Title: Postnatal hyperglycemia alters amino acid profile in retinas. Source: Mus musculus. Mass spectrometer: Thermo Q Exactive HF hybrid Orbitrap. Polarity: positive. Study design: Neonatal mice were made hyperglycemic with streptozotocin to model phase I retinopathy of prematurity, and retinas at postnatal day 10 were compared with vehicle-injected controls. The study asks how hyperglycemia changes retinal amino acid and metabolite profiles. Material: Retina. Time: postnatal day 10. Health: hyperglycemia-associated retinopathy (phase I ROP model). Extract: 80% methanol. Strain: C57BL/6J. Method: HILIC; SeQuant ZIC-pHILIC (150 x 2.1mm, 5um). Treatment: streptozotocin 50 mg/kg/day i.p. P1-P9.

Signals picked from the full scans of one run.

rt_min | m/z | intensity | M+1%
13.88 | 306.0953 | 8.8e4 | -
13.88 | 278.1001 | 6.8e4 | -
13.88 | 320.1084 | 6.3e4 | -
13.88 | 260.0528 | 4.8e4 | -
13.88 | 705.7969 | 4.5e4 | -
13.88 | 451.1670 | 4.4e4 | -
13.88 | 295.1495 | 4.3e4 | -
13.88 | 214.0708 | 4.0e4 | -
13.92 | 449.0770 | 3.3e5 | 12
13.92 | 431.1022 | 2.2e5 | 12
13.92 | 334.0352 | 9.9e4 | -
13.92 | 309.1652 | 9.1e4 | 13
13.92 | 593.1864 | 5.5e4 | -
13.92 | 130.9666 | 4.7e4 | -
13.92 | 453.0840 | 4.0e4 | -
13.92 | 187.0000 | 3.9e4 | -
13.95 | 404.0252 | 2.1e5 | 8
13.95 | 277.1845 | 7.6e4 | -
14.04 | 243.0738 | 1.9e5 | -
14.04 | 347.1670 | 7.0e4 | -
14.06 | 684.2563 | 4.7e4 | -
14.08 | 104.1263 | 2.4e5 | -
14.08 | 313.0638 | 1.2e5 | 11
14.08 | 336.1397 | 8.2e4 | -
14.08 | 265.0556 | 5.6e4 | -
14.08 | 462.1939 | 3.8e4 | -
14.10 | 142.9480 | 4.1e5 | -
14.10 | 104.0881 | 3.6e5 | -
14.10 | 291.0819 | 1.5e5 | 10
14.10 | 249.0713 | 9.2e4 | -
14.10 | 240.9246 | 6.4e4 | -
14.15 | 537.0990 | 1.0e5 | 55
14.15 | 218.9839 | 5.5e4 | -
14.17 | 290.0978 | 1.8e5 | 13
14.17 | 75.1005 | 1.4e5 | -
14.17 | 164.9298 | 1.3e5 | -
14.17 | 97.9919 | 1.0e5 | -
14.17 | 262.9065 | 9.9e4 | -
14.17 | 300.8913 | 5.2e4 | -
14.17 | 308.1082 | 4.7e4 | -
14.17 | 677.7809 | 4.1e4 | -
14.20 | 104.0887 | 4.2e5 | -
14.20 | 261.0366 | 2.3e5 | -
14.20 | 128.9535 | 1.1e5 | -
14.20 | 114.1280 | 9.5e4 | -
14.20 | 319.1608 | 7.8e4 | -
14.20 | 192.0499 | 6.0e4 | -
14.20 | 205.1179 | 5.9e4 | -
14.20 | 277.0961 | 4.6e4 | -
14.20 | 183.9744 | 4.1e4 | -
14.22 | 220.9251 | 7.6e4 | -
14.22 | 217.9499 | 4.3e4 | -
14.25 | 104.1452 | 1.5e5 | -
14.25 | 330.0726 | 4.4e4 | -
14.27 | 709.7919 | 4.3e5 | -
14.27 | 710.2220 | 3.9e5 | -
14.27 | 104.1454 | 1.6e5 | -
14.27 | 592.8084 | 6.9e4 | -
14.27 | 260.0196 | 6.2e4 | -
14.27 | 104.1192 | 4.7e4 | -
14.27 | 164.9203 | 4.4e4 | -
14.27 | 149.0232 | 3.8e4 | -
14.30 | 238.0376 | 4.3e5 | -
14.30 | 621.4445 | 3.7e5 | -
14.30 | 621.3195 | 3.4e5 | -
14.30 | 142.9383 | 1.3e5 | -
14.30 | 621.8198 | 9.9e4 | -
14.30 | 355.0186 | 8.4e4 | -
14.30 | 677.4965 | 6.8e4 | -
14.30 | 198.9431 | 6.4e4 | -
14.30 | 262.8971 | 5.5e4 | -
14.30 | 284.1966 | 5.4e4 | -
14.30 | 74.0854 | 5.0e4 | -
14.32 | 621.1933 | 2.7e5 | -
14.32 | 710.5079 | 1.3e5 | -
14.32 | 257.1526 | 1.1e5 | -
14.32 | 104.0294 | 1.1e5 | -
14.32 | 621.9443 | 7.1e4 | -
14.32 | 104.2355 | 3.9e4 | -
14.35 | 593.0597 | 8.7e4 | -
14.37 | 234.0767 | 2.2e5 | -
14.37 | 103.8158 | 9.8e4 | -
14.37 | 320.1086 | 3.9e4 | -
14.40 | 104.1838 | 2.0e5 | -
14.40 | 104.1807 | 1.1e5 | -
14.40 | 993.3076 | 1.1e5 | -
14.40 | 828.7586 | 9.8e4 | -
14.40 | 104.1319 | 8.9e4 | -
14.40 | 104.0360 | 8.2e4 | -
14.40 | 827.7560 | 8.0e4 | -
14.40 | 710.9358 | 7.1e4 | -
14.40 | 993.5069 | 6.9e4 | -
14.40 | 104.1779 | 6.5e4 | -
14.40 | 706.0839 | 6.0e4 | -
14.40 | 679.2114 | 6.0e4 | -
14.40 | 309.1652 | 3.8e4 | -
14.43 | 277.1026 | 3.3e5 | -
14.43 | 621.5700 | 2.6e5 | -
14.43 | 723.7875 | 1.1e5 | -
14.43 | 657.1235 | 1.0e5 | -
